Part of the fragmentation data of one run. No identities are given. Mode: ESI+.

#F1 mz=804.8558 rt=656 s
430.9089 : 1000
226.9480 : 560
770.8433 : 548
635.8809 : 418
566.8752 : 353
158.9624 : 337
802.5504 : 330
498.9056 : 291
362.9273 : 280
801.5433 : 268
328.0112 : 245
242.9128 : 238
671.5867 : 238
702.9146 : 238
634.8799 : 234
567.8981 : 226
634.9979 : 222
432.9149 : 218
566.9404 : 211
179.1411 : 203
600.8408 : 203
577.4184 : 199
583.8734 : 199
692.8491 : 195
802.4838 : 195
294.9393 : 192
767.4624 : 192
472.9046 : 188
801.6230 : 184
599.8362 : 172
457.1591 : 161
703.4292 : 161
452.3632 : 157
801.6390 : 153
216.9151 : 149
733.5413 : 149

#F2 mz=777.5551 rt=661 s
777.5533 : 1000
362.9295 : 215
226.9540 : 191
158.9646 : 128
430.9111 : 104
355.2364 : 95
711.4163 : 89
249.1689 : 86
179.1023 : 84
475.3176 : 84
511.8829 : 84
715.4351 : 83
221.1520 : 77
370.2039 : 77
493.1414 : 77
522.3281 : 77
709.5024 : 75
716.8358 : 74
475.2829 : 72
708.4150 : 72
775.4607 : 71
549.3410 : 69
129.9872 : 68
523.3384 : 66
570.6132 : 66
576.3563 : 66
367.9251 : 65
402.3737 : 65
472.9082 : 65
575.3242 : 65
740.6515 : 65
695.4965 : 63
221.1106 : 62
498.9081 : 62
576.3133 : 62
730.6437 : 62

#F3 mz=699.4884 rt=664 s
699.4833 : 1000
226.9510 : 748
362.9240 : 323
294.9402 : 158
430.9162 : 92
613.4365 : 77
158.9661 : 62
146.0280 : 53
566.8860 : 49
614.4474 : 45
363.9382 : 44
697.5718 : 43
572.4579 : 36
498.9177 : 35
437.4671 : 34
608.8852 : 34
355.8922 : 33
431.9442 : 33
652.8019 : 33
357.1511 : 33
362.2506 : 33
632.5856 : 33
282.9415 : 31
348.9096 : 31
373.1305 : 29
449.3225 : 29
285.0041 : 28
447.8978 : 27
487.4510 : 27
640.5847 : 27
332.0874 : 26
372.8537 : 26
420.8936 : 26
531.0139 : 26
218.9167 : 26
289.1010 : 26

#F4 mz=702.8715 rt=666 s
226.9489 : 1000
362.9248 : 241
158.9614 : 122
294.9370 : 118
430.9137 : 73
700.4753 : 62
227.9507 : 47

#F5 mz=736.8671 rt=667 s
226.9513 : 1000
634.8799 : 460
362.9226 : 335
158.9612 : 295
636.8828 : 264
566.8851 : 250
498.8967 : 202
430.9167 : 199
432.9184 : 193
666.4185 : 188
294.9394 : 176
534.3998 : 176
446.9008 : 162
258.9297 : 156
200.9486 : 153
734.6631 : 148
530.1251 : 145
499.8903 : 142
230.2477 : 136
468.6974 : 136
519.3615 : 136
668.4031 : 134
697.5852 : 134
733.5388 : 134
227.9584 : 131
420.8574 : 131
463.8713 : 131
466.1888 : 131
703.8710 : 131
671.5616 : 128
309.1216 : 125
575.3332 : 125
602.5034 : 125
469.9478 : 122
702.8611 : 119
160.9645 : 116

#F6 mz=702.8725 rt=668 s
226.9486 : 1000
362.9259 : 423
294.9365 : 199
430.9107 : 171
158.9606 : 122
363.9254 : 60
227.9521 : 38
699.4798 : 37
700.4965 : 32

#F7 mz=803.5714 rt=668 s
226.9480 : 1000
803.5657 : 794
362.9219 : 423
634.8801 : 394
158.9619 : 284
498.9004 : 249
430.9154 : 232
431.9192 : 217
770.8278 : 217
459.9028 : 200
150.1222 : 197
771.9114 : 191
147.0848 : 180
624.8470 : 177
702.8845 : 171
462.9210 : 165
499.9090 : 165
200.9500 : 162
556.8627 : 162
420.8841 : 159
625.0411 : 159
352.9013 : 156
472.8990 : 156
760.9856 : 156
299.0131 : 151
447.8993 : 151
801.4781 : 151
236.1440 : 148
249.1573 : 148
466.2971 : 148
488.8992 : 145
336.9251 : 142
673.8746 : 139
255.9318 : 136
449.4971 : 133
462.8653 : 133

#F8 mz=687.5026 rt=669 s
687.4947 : 1000
226.9501 : 597
685.4369 : 224
430.9115 : 202
158.9619 : 199
404.9196 : 194
515.8963 : 167
484.0072 : 162
90.9773 : 159
429.3912 : 159
277.9519 : 147
501.0155 : 144
343.2519 : 142
386.2059 : 139
685.5132 : 139
336.9331 : 137
354.2567 : 134
150.1229 : 132
684.5209 : 132
401.9332 : 129
548.5137 : 129
535.0291 : 124
281.9478 : 122
230.9382 : 119
362.9239 : 119
541.8824 : 119
431.2408 : 117
685.6125 : 114
683.6412 : 112
200.9532 : 109
218.9253 : 109
652.4046 : 109
361.2243 : 104
265.9567 : 102
420.2928 : 99
423.3011 : 99

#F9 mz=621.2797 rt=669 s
209.1151 : 1000
322.2480 : 771
226.9506 : 411
323.2503 : 365
210.1179 : 321
216.9225 : 263
180.1136 : 253
354.2388 : 234
158.9651 : 226
211.1310 : 212
336.9219 : 199
265.1778 : 158
512.2413 : 153
265.9543 : 151
227.1269 : 141
542.8651 : 141
355.2351 : 134
229.1422 : 131
264.2716 : 129
181.1155 : 126
293.2131 : 122
96.9922 : 117
227.9447 : 114
473.8374 : 114
618.4530 : 114
200.9472 : 112
268.3052 : 109
379.2056 : 107
420.8724 : 107
619.4184 : 105
294.9348 : 102
430.9143 : 102
129.9867 : 100
361.2130 : 100
362.9407 : 100
578.5637 : 100

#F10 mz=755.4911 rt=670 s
687.4930 : 1000
688.5052 : 729
404.9113 : 349
158.9707 : 299
226.9474 : 292
362.9233 : 275
315.1290 : 239
608.8795 : 209
690.5010 : 206
489.0643 : 185
383.2419 : 167
651.4137 : 164
689.5131 : 164
413.0696 : 161
216.9186 : 158
355.2276 : 158
710.4108 : 155
329.2352 : 152
333.0960 : 152
689.6123 : 146
734.5464 : 146
685.4439 : 143
687.0903 : 143
166.0961 : 140
685.6200 : 140
201.9499 : 134
448.9002 : 134
461.3359 : 134
753.4371 : 134
265.9608 : 131
687.6642 : 131
427.1836 : 128
605.9120 : 128
199.0220 : 125
500.3665 : 125
646.3998 : 125

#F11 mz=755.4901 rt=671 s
687.4938 : 1000
688.5033 : 370
226.9539 : 206
498.9040 : 139
158.9647 : 131
689.5004 : 123
501.8455 : 109
685.4547 : 106
253.0127 : 98
605.9182 : 95
499.3256 : 93
401.9221 : 87
360.2007 : 85
531.2895 : 82
696.9605 : 81
444.9252 : 79
685.6266 : 79
404.9162 : 78
540.8798 : 78
363.9308 : 76
150.1281 : 74
265.9563 : 74
349.2111 : 74
473.9077 : 74
690.5391 : 74
618.5689 : 73
692.1874 : 73
327.2347 : 71
668.8256 : 71
684.6003 : 71
514.8898 : 70
744.8538 : 70
687.2795 : 66
294.9441 : 63
544.8805 : 63
695.8996 : 63

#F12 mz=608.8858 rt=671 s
336.9280 : 1000
226.9523 : 538
200.9503 : 503
270.9775 : 344
404.9211 : 294
606.5339 : 250
607.2733 : 247
265.9607 : 203
584.8866 : 197
362.9250 : 191
605.5508 : 188
447.9192 : 184
364.9453 : 181
606.4964 : 181
430.9228 : 175
591.6154 : 175
173.0732 : 166
129.9915 : 162
550.8431 : 162
250.1590 : 156
405.3167 : 156
294.9420 : 153
334.9445 : 153
401.9277 : 153
221.1931 : 150
605.9035 : 150
367.0737 : 144
498.1518 : 144
472.9031 : 141
565.4374 : 141
309.3237 : 137
566.8864 : 128
570.3604 : 128
567.4741 : 125
605.2815 : 125
605.4740 : 122

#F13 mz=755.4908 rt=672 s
687.4967 : 1000
688.4975 : 599
226.9494 : 165
689.5021 : 120
265.9618 : 87
487.9211 : 55
549.3068 : 50
134.0155 : 50
395.2583 : 48
753.7874 : 48
529.8769 : 47
158.9586 : 46
690.5012 : 46
498.9005 : 44
687.6041 : 44
753.5223 : 44
753.5768 : 43
500.5483 : 42
620.4059 : 42
472.9373 : 42
513.2963 : 41
692.2913 : 41
403.0955 : 40
658.1058 : 40
195.0886 : 39
327.2703 : 39
362.9249 : 39
619.5197 : 39
701.1060 : 39
160.9707 : 38
430.9166 : 38
404.9036 : 37
523.3187 : 37
688.5837 : 37
731.1636 : 36
350.2118 : 35

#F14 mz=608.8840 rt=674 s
336.9243 : 1000
200.9507 : 845
226.9482 : 650
265.9610 : 408
605.5330 : 332
472.8916 : 314
404.9132 : 303
270.9709 : 224
606.9047 : 220
570.8640 : 217
197.1306 : 213
338.9355 : 209
337.9359 : 206
473.1341 : 206
583.8489 : 206
574.8480 : 195
276.9265 : 191
608.8822 : 188
268.9370 : 184
409.0895 : 184
326.2256 : 181
447.8976 : 181
566.8934 : 181
606.3923 : 181
135.0028 : 177
339.9952 : 177
355.9318 : 177
378.9106 : 177
514.8688 : 177
282.9803 : 173
356.3524 : 173
362.9197 : 173
266.9661 : 170
566.4189 : 170
158.9625 : 159
606.7332 : 159

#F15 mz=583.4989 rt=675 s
226.9878 : 1000
158.9906 : 960
242.9670 : 829
284.3443 : 480
177.0422 : 461
157.1251 : 441
173.1627 : 421
207.1544 : 421
402.0106 : 414
174.9720 : 408
163.1013 : 401
406.3281 : 401
240.0033 : 395
307.3388 : 388
348.2930 : 388
429.2220 : 368
244.9685 : 362
469.9801 : 355
253.1762 : 348
121.1228 : 329
197.1709 : 329
519.3364 : 322
243.9870 : 316
378.9726 : 316
149.1530 : 309
247.1696 : 309
336.9813 : 309
107.9888 : 296
583.4902 : 296
513.4070 : 289
175.1722 : 276
200.9902 : 276
150.1537 : 270
229.0251 : 263
381.2233 : 263
228.1524 : 256

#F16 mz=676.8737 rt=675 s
404.9853 : 1000
336.9853 : 381
226.9920 : 360
200.9864 : 356
472.9887 : 321
266.0103 : 284
611.5822 : 256
402.0186 : 233
430.9946 : 200
540.9827 : 192
362.9800 : 179
364.0081 : 162
338.3212 : 147
607.0117 : 134
674.7073 : 134
333.9896 : 127
674.6007 : 127
338.9944 : 125
447.9684 : 123
383.3559 : 116
405.9941 : 112
224.9170 : 110
277.1874 : 110
150.1512 : 108
268.9779 : 108
334.3025 : 108
538.0180 : 108
431.1086 : 106
612.5633 : 106
431.9975 : 101
449.2561 : 101
378.9959 : 99
676.8833 : 99
200.8520 : 95
268.0099 : 95
427.2655 : 95

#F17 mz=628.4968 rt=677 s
560.6003 : 1000
561.6015 : 594
226.9897 : 419
362.9920 : 189
218.9509 : 144
352.9485 : 130
590.3290 : 100
266.0056 : 96
353.9717 : 93
282.3281 : 90
337.9817 : 90
279.0668 : 88
430.9879 : 87
354.9446 : 85
218.9753 : 84
560.7806 : 81
230.9574 : 79
329.2206 : 79
565.8334 : 79
158.9876 : 75
200.9871 : 75
525.9675 : 75
496.8350 : 73
562.6122 : 73
391.2969 : 70
352.3460 : 69
558.8856 : 69
305.1869 : 67
336.9804 : 67
287.1038 : 66
425.2488 : 66
559.6154 : 66
625.6804 : 66
308.9537 : 64
561.4881 : 64
563.6292 : 60

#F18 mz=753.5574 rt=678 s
226.9714 : 1000
200.9702 : 808
687.5563 : 622
710.4606 : 537
750.5740 : 373
749.6833 : 333
336.9591 : 322
430.9346 : 322
361.3012 : 317
413.2958 : 311
329.2603 : 305
498.9489 : 300
685.0441 : 294
752.0557 : 294
174.0947 : 288
362.9574 : 288
711.4252 : 288
490.3226 : 282
239.9766 : 277
511.9572 : 277
479.2708 : 271
637.6107 : 260
279.2518 : 254
712.4418 : 249
293.1330 : 243
294.9589 : 243
394.9205 : 237
404.9506 : 237
217.2279 : 232
445.3368 : 220
556.3269 : 220
649.0750 : 220
651.0134 : 220
709.4376 : 220
158.9758 : 215
683.7007 : 215

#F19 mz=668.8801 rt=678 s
226.9696 : 1000
430.9541 : 428
362.9578 : 295
566.9308 : 211
498.9399 : 207
561.5570 : 149
294.9589 : 118
560.5461 : 117
431.1916 : 108
130.0012 : 105
158.9719 : 97
363.9612 : 96
380.9887 : 89
227.9704 : 84
492.5330 : 77
265.9896 : 75
634.9402 : 75
106.9604 : 74
635.9081 : 74
666.3936 : 71
413.2836 : 69
499.9505 : 69
229.2745 : 66
486.4344 : 66
150.1433 : 65
394.9205 : 65
404.9506 : 65
590.5625 : 65
488.9221 : 63
599.5199 : 63
665.4972 : 63
469.4137 : 60
532.5145 : 59
603.4737 : 59
652.9954 : 59
653.6313 : 59

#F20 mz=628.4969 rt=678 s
560.5521 : 1000
561.5533 : 473
226.9698 : 210
562.5574 : 177
230.9536 : 89
179.0747 : 88
282.3011 : 81
327.2734 : 80
472.9434 : 77
227.9646 : 72
381.1674 : 69
560.4703 : 66
594.6080 : 66
158.9771 : 65
406.9315 : 63
358.0814 : 62
46.0091 : 61
370.3344 : 61
426.3984 : 61
363.9504 : 60
522.8950 : 60
200.9715 : 59
265.9831 : 58
216.9489 : 56
517.4388 : 56
353.0412 : 55
337.2718 : 54
511.4349 : 54
612.6111 : 54
613.5974 : 54
310.9729 : 52
562.4416 : 50
584.5369 : 50
366.9373 : 49
561.4374 : 49
130.0616 : 48

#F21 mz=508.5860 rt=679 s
158.9988 : 1000
233.0396 : 1000
438.7612 : 984
202.9860 : 887
505.1795 : 871
240.0252 : 855
337.2875 : 839
492.6775 : 807
506.7018 : 807
505.4346 : 774
130.0243 : 742
375.2925 : 742
135.0366 : 726
467.4675 : 726
315.1344 : 710
469.5269 : 678
506.8541 : 661
329.8605 : 645
486.3097 : 629
498.8689 : 613
506.4106 : 613
506.4784 : 597
440.4472 : 565
227.0141 : 532
235.0616 : 532
167.0494 : 516
277.2094 : 516
506.5450 : 516
311.0138 : 500
506.5987 : 468
302.9059 : 452

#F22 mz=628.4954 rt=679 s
560.6510 : 1000
227.0098 : 302
561.6528 : 287
562.6604 : 166
201.0074 : 92
218.9742 : 92
174.9801 : 87
269.0319 : 87
337.0188 : 80
388.4155 : 77
353.0039 : 75
282.3472 : 73
517.4487 : 73
299.0074 : 72
559.6791 : 72
612.7145 : 72
613.7108 : 72
582.0538 : 70
269.2735 : 69
420.9998 : 62
491.0398 : 62
283.3542 : 61
625.5027 : 61
209.1347 : 59
219.0655 : 59
407.9919 : 58
564.9439 : 58
211.2673 : 56
216.9774 : 56
159.0013 : 55
217.9945 : 55
363.0139 : 55
367.0020 : 54
565.4387 : 54
295.0076 : 49
266.0269 : 48

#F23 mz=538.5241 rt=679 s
159.0073 : 1000
130.0223 : 744
227.0109 : 565
201.0037 : 549
283.3512 : 480
282.3528 : 455
502.6595 : 370
109.1352 : 309
266.0292 : 281
150.0479 : 276
520.7209 : 252
198.0237 : 236
95.1119 : 232
199.0043 : 232
244.9877 : 211
535.7311 : 211
535.4699 : 203
321.3341 : 195
135.1500 : 191
269.0090 : 191
536.4235 : 191
301.2868 : 183
222.0274 : 175
201.2062 : 167
241.2572 : 167
123.1511 : 159
133.0250 : 159
520.6406 : 159
243.8208 : 150
273.1843 : 150
128.9859 : 146
503.6104 : 138

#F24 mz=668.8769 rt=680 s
227.0103 : 1000
431.0261 : 632
363.0246 : 585
499.0348 : 284
159.0064 : 232
433.0305 : 163
352.9951 : 161
275.2740 : 158
242.9855 : 156
665.7151 : 148
499.0811 : 146
602.5148 : 146
459.2881 : 136
561.6444 : 136
223.1559 : 133
636.0657 : 133
653.1820 : 133
602.6614 : 128
560.6416 : 126
666.6567 : 126
666.7375 : 123
635.0612 : 121
601.6454 : 119
436.3754 : 114
509.7351 : 114
394.9943 : 111
600.6060 : 111
665.5737 : 109
174.9827 : 106
295.0145 : 104
500.0255 : 104
501.0453 : 104
506.4598 : 104
150.1649 : 101
311.0068 : 101
557.3036 : 101

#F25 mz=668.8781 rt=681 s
227.0316 : 1000
499.0869 : 532
363.0539 : 528
431.0637 : 414
567.0953 : 362
159.0184 : 224
364.0511 : 183
635.1036 : 157
266.0669 : 134
639.1042 : 123
577.6912 : 121
328.0271 : 114
495.5136 : 114
258.0244 : 112
582.0867 : 110
466.5414 : 107
530.6047 : 107
602.5519 : 101
160.0237 : 98
227.0734 : 98
407.1001 : 96
659.9784 : 96
130.0326 : 92
571.0498 : 92
635.1122 : 92
639.6266 : 89
337.0363 : 87
625.2998 : 83
561.9070 : 81
226.8905 : 78
654.8542 : 78
615.0387 : 76
665.7070 : 76
560.6902 : 74
636.1075 : 69
295.0386 : 67

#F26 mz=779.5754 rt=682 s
227.0295 : 1000
405.0633 : 792
266.0695 : 662
363.0504 : 654
777.8115 : 546
164.0732 : 492
644.8188 : 469
217.1835 : 446
318.0464 : 431
571.4658 : 431
180.1633 : 423
738.9305 : 423
448.0523 : 416
503.4557 : 408
356.0334 : 400
445.5320 : 400
159.0226 : 393
471.4612 : 385
732.0638 : 385
371.0087 : 377
244.0319 : 369
373.2666 : 369
431.0643 : 369
541.0051 : 369
628.3013 : 369
271.0716 : 362
340.3450 : 362
373.0820 : 362
267.0653 : 346
369.1553 : 346
648.6915 : 346
289.3050 : 339
515.0862 : 339
534.5887 : 339
717.7706 : 339
217.0017 : 331

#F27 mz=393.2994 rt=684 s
227.0264 : 1000
182.9775 : 779
256.1390 : 764
294.3070 : 764
370.8934 : 764
121.1371 : 706
334.3199 : 691
187.0958 : 529
176.1759 : 515
149.0716 : 500
333.3198 : 500
391.3278 : 471

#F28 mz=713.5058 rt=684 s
227.0261 : 1000
431.0613 : 516
389.3300 : 433
711.3986 : 414
161.1827 : 395
293.0687 : 382
497.0835 : 382
572.7115 : 382
379.0533 : 376
465.5403 : 376
648.7147 : 369
321.3422 : 363
609.1089 : 363
159.0210 : 357
317.2801 : 357
711.6803 : 357
201.0188 : 331
289.2476 : 325
585.4770 : 318
648.6791 : 318
266.0808 : 312
646.6851 : 306
628.6685 : 299
429.4690 : 293
440.0943 : 287
674.9113 : 287
470.5444 : 280
293.2289 : 274
363.0452 : 274
380.0437 : 274
641.8077 : 274
324.1278 : 268
515.0481 : 268
648.7704 : 268
421.0255 : 261
499.0737 : 261

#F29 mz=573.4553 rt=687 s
227.0308 : 1000
159.0149 : 631
243.0155 : 408
320.9619 : 335
418.4745 : 324
199.0437 : 318
308.0530 : 307
311.0228 : 290
218.9870 : 279
517.4385 : 268
535.5106 : 263
363.0628 : 246
489.0150 : 246
201.0116 : 240
173.1855 : 235
120.1298 : 229
301.3090 : 218
507.4173 : 201
571.4716 : 201
431.0689 : 190
235.2220 : 168
571.7143 : 168
261.2563 : 140
367.3651 : 128
380.0478 : 123
440.3218 : 123
562.6598 : 123
221.2047 : 100

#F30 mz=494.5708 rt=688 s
158.9941 : 1000
185.9279 : 602
227.9996 : 583
90.9970 : 495
205.1572 : 485
269.9882 : 447
478.3198 : 447
293.1826 : 417
437.3225 : 417
427.3077 : 398
335.2246 : 359
479.4392 : 359
334.8603 : 350
490.8109 : 330
492.3996 : 252
433.1535 : 243
487.8609 : 223
218.9577 : 184

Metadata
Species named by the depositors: Scleractinia
Mass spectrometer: maXis
Preparation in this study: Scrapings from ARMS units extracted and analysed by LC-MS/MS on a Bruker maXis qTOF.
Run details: method: maXis qTOF LC-MS; setting: coral reef with pH gradient, Papua New Guinea; material: ARMS unit scrapings
Title: Papua New Guinea pH gradient ARMS
Tags: marine, coral, ARMS
MassIVE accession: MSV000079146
